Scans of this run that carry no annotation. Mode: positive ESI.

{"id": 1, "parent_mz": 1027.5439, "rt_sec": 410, "data": [[355.672,6],[691.360,100],[691.861,84],[692.363,40],[692.865,14],[693.365,7],[694.366,18],[695.369,8]]}

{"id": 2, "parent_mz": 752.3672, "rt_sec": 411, "data": [[177.130,3],[287.109,4],[288.105,3],[315.102,8],[326.098,3],[333.114,13],[334.119,5],[480.216,3],[496.207,3],[497.212,3],[514.220,7],[538.252,3],[540.215,13],[541.228,4],[575.260,3],[635.297,4],[653.307,8],[654.297,3],[680.345,5],[694.378,5],[695.368,5],[752.370,100]]}

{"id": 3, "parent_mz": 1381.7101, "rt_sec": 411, "data": [[694.368,4],[710.340,100],[711.345,43],[712.344,19]]}

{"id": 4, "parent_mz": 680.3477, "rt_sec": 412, "data": [[197.115,9],[211.092,6],[218.144,6],[250.984,7],[335.174,9],[348.205,8],[381.172,6],[444.230,7],[449.304,12],[466.259,8],[468.201,57],[469.195,18],[482.205,6],[524.286,6],[563.277,11],[564.284,8],[574.269,6],[581.294,8],[582.285,8],[634.342,8],[677.198,6],[680.352,100]]}

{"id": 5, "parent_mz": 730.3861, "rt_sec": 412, "data": [[97.100,26],[197.117,33],[198.120,18],[244.097,20],[316.119,26],[322.138,16],[345.167,14],[363.176,14],[440.207,75],[441.210,20],[458.215,19],[554.299,14],[571.297,33],[613.309,15],[614.316,17],[632.337,24],[670.374,60],[671.372,37],[672.389,23],[727.463,27],[728.461,35],[730.388,100]]}

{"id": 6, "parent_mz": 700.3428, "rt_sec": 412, "data": [[696.374,100],[697.377,44],[698.379,10]]}

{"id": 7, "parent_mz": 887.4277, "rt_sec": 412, "data": [[437.176,3],[514.277,3],[571.329,4],[603.357,7],[603.403,3],[604.360,4],[615.318,5],[616.318,4],[647.346,11],[648.342,6],[649.358,6],[663.383,6],[664.385,4],[675.335,5],[707.369,22],[708.373,9],[767.387,11],[768.393,7],[769.393,3],[827.419,9],[828.410,6],[887.432,100]]}

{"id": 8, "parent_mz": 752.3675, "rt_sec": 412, "data": [[125.096,3],[287.106,3],[315.101,7],[333.113,10],[374.217,2],[392.216,7],[421.179,3],[496.216,4],[514.220,7],[540.221,18],[541.223,8],[542.265,3],[568.235,6],[635.288,4],[653.302,9],[654.315,6],[672.388,5],[694.359,4],[695.361,3],[710.334,4],[711.334,3],[752.372,100]]}

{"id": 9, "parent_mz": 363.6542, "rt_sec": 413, "data": [[143.996,9],[154.992,10],[183.105,9],[201.074,10],[226.959,9],[252.072,14],[275.072,10],[276.043,12],[277.094,10],[292.113,10],[299.209,17],[300.115,9],[301.075,11],[301.130,10],[308.165,10],[318.114,11],[327.218,9],[336.137,12],[340.660,11],[349.662,12],[361.246,10],[363.655,100]]}

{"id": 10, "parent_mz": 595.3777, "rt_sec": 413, "data": [[130.062,7],[131.086,7],[147.116,7],[178.066,8],[183.121,8],[186.095,8],[226.114,8],[248.107,7],[260.198,6],[324.224,6],[355.672,8],[363.158,9],[380.309,9],[384.209,8],[390.142,8],[394.237,7],[482.200,7],[547.422,7],[565.308,7],[569.304,7],[593.364,8],[595.380,100]]}

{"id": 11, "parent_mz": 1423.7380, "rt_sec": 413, "data": [[355.672,4],[514.229,8],[515.221,9],[568.233,7],[672.380,5],[691.853,8],[694.365,100],[695.372,48],[696.368,11],[698.370,4],[752.368,44],[753.375,33],[754.368,11],[755.318,4],[756.333,19],[757.339,12],[762.348,8]]}

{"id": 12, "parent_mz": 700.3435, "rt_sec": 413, "data": [[695.368,4],[696.373,100],[697.375,55],[698.376,12]]}

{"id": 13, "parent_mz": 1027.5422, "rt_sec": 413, "data": [[355.669,10],[356.196,9],[445.283,6],[514.217,4],[515.222,4],[518.228,4],[555.307,4],[691.358,100],[691.859,92],[692.361,40],[692.865,20],[693.353,5],[693.878,5],[694.366,91],[695.371,34],[696.379,13],[716.355,4],[716.463,4],[1025.578,5]]}

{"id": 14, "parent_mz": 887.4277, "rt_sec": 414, "data": [[108.085,5],[159.123,5],[168.047,9],[222.056,7],[256.172,4],[258.093,5],[315.100,5],[333.140,4],[355.657,8],[603.363,15],[647.353,6],[648.365,7],[648.850,5],[694.370,25],[695.374,5],[707.369,15],[708.376,15],[709.375,7],[767.383,13],[768.398,7],[885.468,5],[887.431,100]]}

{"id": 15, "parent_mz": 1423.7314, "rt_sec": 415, "data": [[438.247,9],[461.176,6],[514.231,6],[571.305,7],[603.799,8],[650.382,6],[680.355,15],[681.346,6],[694.371,100],[695.369,54],[696.370,16],[752.371,50],[753.373,25],[754.373,16],[755.372,8],[756.337,29],[757.339,17],[758.345,7],[850.855,7],[1006.941,6],[1373.782,7],[1423.720,9]]}

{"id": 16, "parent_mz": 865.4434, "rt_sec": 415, "data": [[159.113,12],[178.031,32],[290.123,13],[475.282,13],[493.290,23],[599.312,34],[600.328,15],[653.360,92],[654.364,40],[655.366,15],[656.377,11],[685.392,96],[686.391,23],[687.387,17],[694.367,13],[713.384,19],[714.387,12],[745.406,100],[746.412,40],[747.417,27],[748.398,11],[863.404,12]]}

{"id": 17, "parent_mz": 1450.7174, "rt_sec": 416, "data": [[246.098,5],[654.633,4],[694.364,100],[695.366,35],[696.374,10],[697.361,5],[710.344,5],[712.349,5],[726.343,5],[779.351,13],[780.352,11],[781.348,7],[1450.712,13]]}

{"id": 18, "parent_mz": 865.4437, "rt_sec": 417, "data": [[145.102,13],[178.033,24],[420.236,12],[451.193,27],[474.284,14],[593.338,17],[599.323,28],[600.313,13],[613.340,12],[653.362,68],[654.364,26],[655.370,19],[685.391,100],[686.389,21],[687.394,21],[688.391,13],[694.374,22],[713.384,16],[714.375,12],[745.411,79],[746.416,43],[747.409,21]]}

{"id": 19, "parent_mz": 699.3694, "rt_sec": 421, "data": [[483.219,5],[695.374,100],[696.376,86],[697.378,20]]}

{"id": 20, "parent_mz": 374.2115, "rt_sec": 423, "data": [[121.104,4],[131.085,6],[136.007,5],[148.028,4],[152.040,4],[176.066,4],[178.050,5],[242.152,4],[269.922,5],[307.166,5],[343.198,5],[348.185,5],[352.155,4],[354.243,5],[355.668,100],[355.844,4],[356.099,4],[356.169,31],[356.673,16],[359.208,4],[372.284,4],[374.212,10]]}

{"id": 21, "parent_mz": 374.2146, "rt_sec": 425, "data": [[149.047,6],[157.103,5],[176.069,5],[181.037,5],[218.106,5],[220.942,5],[264.107,5],[294.140,5],[301.124,5],[315.102,6],[332.668,5],[334.129,5],[342.186,9],[343.685,5],[355.670,100],[356.173,39],[356.670,8],[358.209,5],[367.133,6],[367.236,5],[371.209,5],[374.214,38]]}

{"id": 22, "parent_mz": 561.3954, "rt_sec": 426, "data": [[105.065,5],[137.058,5],[166.065,6],[188.045,6],[208.083,5],[225.122,6],[245.147,5],[327.170,5],[338.660,7],[355.667,11],[359.364,6],[361.742,6],[426.146,6],[465.659,5],[475.759,5],[475.794,7],[492.801,5],[494.906,5],[547.388,6],[559.226,5],[559.520,5],[561.396,100]]}

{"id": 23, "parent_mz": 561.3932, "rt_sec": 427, "data": [[95.087,7],[170.084,6],[197.134,6],[221.135,7],[263.135,6],[284.102,6],[288.920,8],[295.158,6],[319.194,6],[323.050,6],[355.666,9],[364.669,6],[379.201,7],[422.300,6],[424.175,7],[424.913,6],[469.303,6],[550.122,7],[558.355,14],[559.258,7],[559.418,6],[561.396,100]]}

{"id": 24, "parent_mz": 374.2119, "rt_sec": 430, "data": [[105.071,9],[140.055,8],[150.035,9],[152.053,8],[170.065,9],[177.090,9],[179.074,8],[181.104,16],[187.115,8],[192.084,8],[236.916,9],[288.136,10],[307.151,9],[317.164,8],[330.251,8],[354.363,8],[355.670,91],[356.171,27],[356.686,8],[372.145,9],[372.203,30],[374.213,100]]}

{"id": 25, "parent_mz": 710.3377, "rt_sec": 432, "data": [[345.167,4],[482.216,18],[483.219,8],[496.224,9],[577.288,5],[595.289,8],[596.303,6],[609.322,5],[708.382,100],[710.341,77]]}

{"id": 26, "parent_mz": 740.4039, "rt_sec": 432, "data": [[175.151,8],[201.164,8],[251.132,7],[277.174,7],[313.258,7],[357.833,9],[410.223,7],[411.248,7],[442.290,7],[448.253,8],[457.274,8],[480.301,7],[508.277,29],[508.331,7],[524.275,10],[526.211,7],[537.359,12],[615.535,7],[632.063,8],[737.505,16],[738.514,19],[740.409,100]]}

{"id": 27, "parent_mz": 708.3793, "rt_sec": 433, "data": [[237.111,1],[268.090,1],[319.172,1],[345.167,1],[380.205,1],[381.179,1],[385.159,1],[482.214,10],[483.216,4],[494.259,1],[495.258,1],[496.228,2],[497.228,1],[577.288,1],[591.293,1],[594.324,1],[595.298,2],[596.304,2],[609.313,1],[636.353,1],[680.361,1],[708.382,100]]}

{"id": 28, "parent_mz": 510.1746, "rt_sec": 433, "data": [[131.083,12],[177.103,12],[180.087,10],[184.070,16],[192.078,10],[217.116,10],[219.103,10],[273.152,12],[288.116,18],[318.117,20],[328.128,11],[368.223,11],[380.212,15],[384.217,13],[393.175,11],[398.230,21],[400.178,15],[463.180,17],[492.170,13],[507.331,11],[508.330,17],[510.177,100]]}

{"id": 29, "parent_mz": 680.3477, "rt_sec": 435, "data": [[163.152,3],[183.099,5],[208.100,2],[230.109,2],[268.094,6],[293.191,2],[331.149,3],[355.199,2],[363.249,2],[381.176,3],[468.202,26],[469.202,11],[470.199,3],[480.252,3],[535.277,4],[541.293,3],[552.304,2],[553.343,2],[563.270,4],[581.286,11],[582.288,4],[680.352,100]]}

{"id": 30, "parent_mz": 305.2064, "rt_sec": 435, "data": [[105.116,8],[107.086,7],[119.086,7],[141.065,7],[141.091,7],[147.008,7],[159.115,7],[161.130,8],[164.018,9],[173.097,8],[186.047,10],[193.122,8],[219.171,7],[241.208,8],[257.190,5],[274.912,8],[290.210,7],[290.787,9],[303.164,8],[303.236,5],[305.206,100]]}

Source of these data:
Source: Cyanobacteria
Instrument: maXis
Preparation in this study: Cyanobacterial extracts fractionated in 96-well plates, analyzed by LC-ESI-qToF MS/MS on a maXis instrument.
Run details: method: LC-ESI-qToF MS/MS, maXis
Data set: Cyanobacteria
